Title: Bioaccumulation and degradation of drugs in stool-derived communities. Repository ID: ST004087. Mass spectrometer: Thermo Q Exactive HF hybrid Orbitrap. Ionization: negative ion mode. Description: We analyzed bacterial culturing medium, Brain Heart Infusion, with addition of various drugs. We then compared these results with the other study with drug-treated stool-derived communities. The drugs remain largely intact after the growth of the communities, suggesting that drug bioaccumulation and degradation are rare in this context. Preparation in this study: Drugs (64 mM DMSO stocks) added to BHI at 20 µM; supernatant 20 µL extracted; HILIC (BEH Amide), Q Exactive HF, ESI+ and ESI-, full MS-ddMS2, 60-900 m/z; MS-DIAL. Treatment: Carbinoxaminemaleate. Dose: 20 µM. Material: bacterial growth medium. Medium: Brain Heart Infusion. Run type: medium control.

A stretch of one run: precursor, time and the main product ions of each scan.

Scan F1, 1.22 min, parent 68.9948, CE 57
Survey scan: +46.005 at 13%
68.9948=100
54.6915=7

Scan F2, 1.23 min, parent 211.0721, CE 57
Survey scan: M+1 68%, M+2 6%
82.9600=100
167.0820=75
211.0722=69
139.0511=52
151.0504=37
137.0343=27

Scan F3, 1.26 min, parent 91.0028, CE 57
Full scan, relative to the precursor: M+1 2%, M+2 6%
59.4033=100
75.9983=93
84.1820=84

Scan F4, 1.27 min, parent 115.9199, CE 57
115.9199=100
99.9252=66
79.1754=7
78.3244=7

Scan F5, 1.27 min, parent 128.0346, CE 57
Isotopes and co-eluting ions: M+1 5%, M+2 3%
128.0344=100
118.5075=13

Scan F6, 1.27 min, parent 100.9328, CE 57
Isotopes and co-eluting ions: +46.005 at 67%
99.9249=100
100.9324=12

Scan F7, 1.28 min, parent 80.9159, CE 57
80.9159=100

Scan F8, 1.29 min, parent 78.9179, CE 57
78.9180=100

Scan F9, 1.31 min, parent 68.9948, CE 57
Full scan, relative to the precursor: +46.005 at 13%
68.9948=100
60.4467=5

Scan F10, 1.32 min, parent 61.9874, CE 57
61.9874=100
53.9658=2

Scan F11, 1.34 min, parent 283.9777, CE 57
78.9179=100
204.7908=18
80.9157=13
207.1696=6

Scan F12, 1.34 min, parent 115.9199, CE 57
115.9199=100
99.9249=86
91.6806=8
56.7816=7
81.3581=7

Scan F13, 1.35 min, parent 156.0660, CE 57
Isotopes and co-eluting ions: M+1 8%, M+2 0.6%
156.0659=100
156.1032=3
156.0876=2
155.9678=1

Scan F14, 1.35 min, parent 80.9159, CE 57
80.9159=100

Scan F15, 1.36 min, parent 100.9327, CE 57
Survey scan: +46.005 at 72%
100.9327=100
99.0177=41

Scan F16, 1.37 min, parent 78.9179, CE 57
78.9180=100

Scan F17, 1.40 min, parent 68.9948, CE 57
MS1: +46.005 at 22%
68.9948=100
53.7213=6

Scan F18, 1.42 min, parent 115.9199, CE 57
115.9199=100
99.9248=82
75.4051=7
103.1755=7
51.4591=6

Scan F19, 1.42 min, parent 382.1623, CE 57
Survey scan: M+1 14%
156.0662=100
97.8734=58
129.0692=55
95.8883=52

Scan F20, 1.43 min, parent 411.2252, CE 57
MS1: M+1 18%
411.2246=100
116.0708=30
136.0072=23
376.2534=22
116.8861=21
70.8771=20

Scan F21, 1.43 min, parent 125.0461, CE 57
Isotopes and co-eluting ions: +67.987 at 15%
125.0462=100
82.0399=20

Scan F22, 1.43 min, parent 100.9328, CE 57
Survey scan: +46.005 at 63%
100.9328=100
67.6977=34
88.6106=32
69.7047=31

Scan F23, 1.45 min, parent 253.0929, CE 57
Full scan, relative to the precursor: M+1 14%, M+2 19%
172.9901=100
154.9801=63
132.9180=32

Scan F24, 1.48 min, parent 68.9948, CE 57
68.9949=100

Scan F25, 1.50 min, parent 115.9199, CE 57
115.9198=100
99.9249=76
57.9478=6

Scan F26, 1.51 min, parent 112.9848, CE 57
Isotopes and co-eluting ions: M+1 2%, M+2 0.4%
68.9949=100
112.9846=4

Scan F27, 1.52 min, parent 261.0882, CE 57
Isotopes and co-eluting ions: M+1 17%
261.0889=100
146.0602=53
70.0288=44
217.0976=29
92.9295=16
104.9821=14
171.7999=14

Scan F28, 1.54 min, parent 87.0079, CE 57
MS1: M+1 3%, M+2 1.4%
87.0079=100
84.0074=13
59.0965=11
83.2070=11
56.0679=10
55.1869=9

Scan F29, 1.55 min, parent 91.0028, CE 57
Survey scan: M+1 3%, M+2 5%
66.6744=100
76.6773=92

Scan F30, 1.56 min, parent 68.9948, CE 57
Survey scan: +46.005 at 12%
68.9948=100
64.8881=3
64.1309=3

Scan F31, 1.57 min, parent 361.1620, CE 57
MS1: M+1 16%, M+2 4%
241.1184=100
197.1316=60
324.8764=57
355.7153=55
292.7651=54

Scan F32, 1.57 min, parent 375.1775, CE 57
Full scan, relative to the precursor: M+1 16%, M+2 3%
241.1190=100
133.0497=43
197.1291=42
369.1902=41
343.6500=38
231.9003=37
308.1954=35
134.0123=35
241.9272=35
73.9376=33

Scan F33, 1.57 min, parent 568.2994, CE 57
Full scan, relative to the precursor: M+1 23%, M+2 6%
203.0726=100
279.9576=98
119.8979=93
56.0879=86

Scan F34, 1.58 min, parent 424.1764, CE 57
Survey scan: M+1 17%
241.1196=100
197.1314=38
391.7789=22
196.9708=22
173.7848=21

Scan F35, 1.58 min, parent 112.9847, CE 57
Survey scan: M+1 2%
68.9949=100
112.9848=4

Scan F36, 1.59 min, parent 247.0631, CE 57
247.0629=100
83.0129=64
145.0304=19
67.9904=7
145.9873=6

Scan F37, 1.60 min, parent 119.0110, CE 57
59.0129=100
73.0287=10
101.0232=3
59.0884=2

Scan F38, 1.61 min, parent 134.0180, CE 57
107.0354=100
92.0245=28
65.0136=8
134.0179=6
68.0241=3
79.9168=2

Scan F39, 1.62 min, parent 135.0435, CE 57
108.0392=100
107.0356=39
93.0277=32
108.0309=27
92.0244=12
65.0134=10
93.0212=10
66.0168=6
55.9125=4
115.9284=4

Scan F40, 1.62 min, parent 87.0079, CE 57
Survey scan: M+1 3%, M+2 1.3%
87.0079=100
84.0067=13

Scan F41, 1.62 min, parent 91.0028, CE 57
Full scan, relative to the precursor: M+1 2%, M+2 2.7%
75.1018=100
60.8729=91
51.8317=87

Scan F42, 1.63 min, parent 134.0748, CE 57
107.0355=100
92.0245=31
65.0135=9
134.0762=6
68.0244=2
107.0109=2
107.0563=2

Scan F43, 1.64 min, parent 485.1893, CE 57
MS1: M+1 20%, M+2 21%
241.1185=100
197.1284=36
242.1218=14
140.9737=12

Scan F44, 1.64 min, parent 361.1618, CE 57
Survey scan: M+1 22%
241.1185=100
83.8224=52
61.7497=52
165.8901=52
83.7889=49
121.6020=48
87.4269=45
53.2566=43

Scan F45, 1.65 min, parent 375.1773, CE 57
241.1184=100
133.0499=45
143.1645=36
197.1294=35

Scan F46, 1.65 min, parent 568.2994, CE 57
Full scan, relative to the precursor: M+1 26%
326.1730=100
138.8228=68
82.8692=64
161.0876=60

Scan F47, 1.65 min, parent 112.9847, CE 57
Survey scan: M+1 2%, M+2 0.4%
68.9948=100
112.9846=5
71.7180=1
57.2742=1
84.5292=1

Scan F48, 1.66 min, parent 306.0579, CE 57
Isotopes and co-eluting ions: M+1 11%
61.9874=100
57.0101=3
146.0014=2
84.2695=2
73.2414=2
86.4321=2
71.7189=2
58.5499=2
55.2732=2
65.6359=2
130.6184=2

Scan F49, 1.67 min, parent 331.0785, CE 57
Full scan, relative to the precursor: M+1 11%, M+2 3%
87.0079=100
181.0371=4
265.8199=4
137.8235=4

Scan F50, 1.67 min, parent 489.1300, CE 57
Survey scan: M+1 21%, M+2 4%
245.0593=100
51.6037=25
108.1201=24
126.1234=24
64.4853=23

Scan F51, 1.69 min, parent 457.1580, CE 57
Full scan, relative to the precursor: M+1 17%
213.0880=100
169.0977=38
302.5663=17
80.3021=13
250.5076=11
95.0701=11

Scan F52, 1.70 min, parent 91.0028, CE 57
66.2492=100
51.5091=99
54.3126=92
68.7069=87

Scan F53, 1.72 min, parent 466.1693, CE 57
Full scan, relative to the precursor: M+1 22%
199.0722=100
97.0386=11
206.7482=10
88.0168=10
302.5504=9
185.2748=9
92.2346=8
65.3495=7

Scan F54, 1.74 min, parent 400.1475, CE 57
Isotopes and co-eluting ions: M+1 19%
133.0497=100
157.2472=27
118.4651=22
215.5341=21
191.3891=21
83.6926=20
71.0171=20
95.6501=20
60.0438=20

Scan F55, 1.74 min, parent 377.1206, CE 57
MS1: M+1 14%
133.0498=100
302.5672=29
134.7776=23
173.6406=21
294.4629=21
50.9626=21
198.8749=19
142.2883=18
80.4161=17
54.7072=17

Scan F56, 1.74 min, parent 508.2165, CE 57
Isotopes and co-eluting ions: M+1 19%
241.1183=100
63.9288=73
361.9000=71
251.1404=70

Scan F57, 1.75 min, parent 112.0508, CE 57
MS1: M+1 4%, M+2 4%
112.0508=100
76.9124=3
84.0099=3
56.9428=2
55.9237=2
68.9614=2

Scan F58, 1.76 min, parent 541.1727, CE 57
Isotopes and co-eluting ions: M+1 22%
134.0463=100
432.4467=34
541.1722=31
314.6640=29

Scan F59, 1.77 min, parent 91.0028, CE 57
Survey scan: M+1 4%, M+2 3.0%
73.0835=100
54.9818=96
71.0868=84
70.0384=82
52.0515=80

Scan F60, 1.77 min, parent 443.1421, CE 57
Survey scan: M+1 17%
199.0718=100
116.1562=36
333.3200=35
404.0085=34

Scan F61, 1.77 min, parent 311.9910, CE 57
134.0465=100
107.0355=12
192.0291=8
94.1247=6
149.1084=6

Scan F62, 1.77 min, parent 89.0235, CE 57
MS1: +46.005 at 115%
89.0234=100
79.6395=17
70.7532=16
66.7901=16
73.0021=14
85.0969=14

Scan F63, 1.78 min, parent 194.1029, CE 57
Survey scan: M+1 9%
102.9633=100
76.8528=85
150.0554=84
153.2499=84
119.7165=83
165.6842=82
95.2414=81
55.2842=81
94.4674=78
50.3128=75

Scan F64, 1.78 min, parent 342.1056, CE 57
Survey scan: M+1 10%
75.0079=100
57.2914=8
265.4111=8
159.8481=8
122.5610=7
75.6332=7
61.7012=7
55.8097=7
52.7484=6

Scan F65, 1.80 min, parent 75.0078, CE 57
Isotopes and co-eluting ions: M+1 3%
75.0078=100
72.9922=8
70.2933=3
70.2982=3

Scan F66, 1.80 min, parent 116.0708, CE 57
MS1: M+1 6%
116.0708=100
99.9252=31

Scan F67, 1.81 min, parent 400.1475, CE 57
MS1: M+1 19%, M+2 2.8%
133.0498=100
307.5043=30
117.7900=30
215.2157=29
315.3228=28
50.7771=28
58.2344=27
89.7994=25

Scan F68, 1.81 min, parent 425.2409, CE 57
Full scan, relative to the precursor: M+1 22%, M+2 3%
425.2412=100
373.9443=38
213.1236=36
155.1528=35

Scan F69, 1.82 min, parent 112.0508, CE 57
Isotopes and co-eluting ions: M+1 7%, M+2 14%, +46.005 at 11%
112.0509=100
67.0292=40
81.5698=19
50.3803=19
102.2230=19
82.7055=19

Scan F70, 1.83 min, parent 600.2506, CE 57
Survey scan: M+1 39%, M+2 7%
600.2589=100
215.5074=66
59.3380=66
320.7911=65
85.4306=62
62.5128=59

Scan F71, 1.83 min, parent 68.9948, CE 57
68.9948=100
56.4482=6

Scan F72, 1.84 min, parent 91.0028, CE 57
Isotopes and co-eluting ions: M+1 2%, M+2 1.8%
78.7302=100
54.9712=88
58.4012=87
82.3949=86
77.5568=85
72.2511=85
64.7873=84
61.3245=82
68.5262=82
80.8314=82
63.7749=81
80.1176=81
67.1858=80
50.6408=80

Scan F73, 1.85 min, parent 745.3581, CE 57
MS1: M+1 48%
682.2354=100
478.1510=91
63.4428=90
60.8084=90
78.8176=89
217.3693=88
65.2109=86
120.5553=83
70.4964=82
109.2108=81
185.2180=78
84.3141=71

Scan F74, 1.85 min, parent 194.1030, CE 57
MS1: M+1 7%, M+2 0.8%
76.4130=100
88.8916=89
61.1165=87
67.4579=83
175.5047=78

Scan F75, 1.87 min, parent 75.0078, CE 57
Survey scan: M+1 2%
75.0079=100
72.9918=6
53.6499=2

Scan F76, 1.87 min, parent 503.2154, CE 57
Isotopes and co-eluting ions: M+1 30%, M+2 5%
275.1026=100
210.6097=96
129.8053=87
76.3594=86
52.3006=82
269.1186=81
78.7596=79
116.7027=79

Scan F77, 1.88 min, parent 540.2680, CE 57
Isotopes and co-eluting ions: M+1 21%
312.1588=100
176.9550=63
354.7815=55
377.4619=51

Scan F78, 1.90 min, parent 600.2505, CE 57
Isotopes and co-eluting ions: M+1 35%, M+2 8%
600.2488=100
114.0558=30
106.0953=28
98.9472=27
118.9160=25

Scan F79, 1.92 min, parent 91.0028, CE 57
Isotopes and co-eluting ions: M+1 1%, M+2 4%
70.2416=100

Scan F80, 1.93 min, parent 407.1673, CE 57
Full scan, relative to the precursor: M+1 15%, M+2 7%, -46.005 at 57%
227.1040=100
183.1131=38
72.7253=31
86.2429=27
357.0514=26
64.3175=26

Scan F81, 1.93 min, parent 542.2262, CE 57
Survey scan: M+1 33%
314.1138=100
132.7336=49
400.7917=44
277.5461=44
329.3824=42
98.7731=42
58.8506=41
87.3594=38
85.3154=37

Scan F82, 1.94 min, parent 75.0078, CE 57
75.0079=100
72.9923=5
55.2861=4
71.2447=3

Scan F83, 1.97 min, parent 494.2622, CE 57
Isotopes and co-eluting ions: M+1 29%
494.2642=100
116.0710=22
98.0934=13
58.3656=13
203.5955=12
191.4469=12

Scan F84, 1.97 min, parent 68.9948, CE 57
68.9948=100
53.7907=5

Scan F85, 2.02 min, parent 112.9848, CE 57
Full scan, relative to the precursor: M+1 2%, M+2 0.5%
68.9949=100
112.9846=5

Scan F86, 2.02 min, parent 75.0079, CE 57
75.0078=100
55.8854=5

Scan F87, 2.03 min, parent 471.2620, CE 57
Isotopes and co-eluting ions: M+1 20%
471.2606=100
227.1396=22
216.0018=16
240.8426=13
226.0462=12

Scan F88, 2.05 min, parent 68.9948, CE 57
68.9948=100

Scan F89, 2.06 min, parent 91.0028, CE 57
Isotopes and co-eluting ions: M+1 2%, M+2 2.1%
50.6261=100

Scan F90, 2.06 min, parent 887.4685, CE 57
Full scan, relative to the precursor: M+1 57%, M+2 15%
91.4214=100
83.8747=97
220.5192=90
198.6164=85
69.5090=84
135.1100=82
118.1248=80

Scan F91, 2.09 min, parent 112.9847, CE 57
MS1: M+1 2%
68.9948=100
112.9849=4
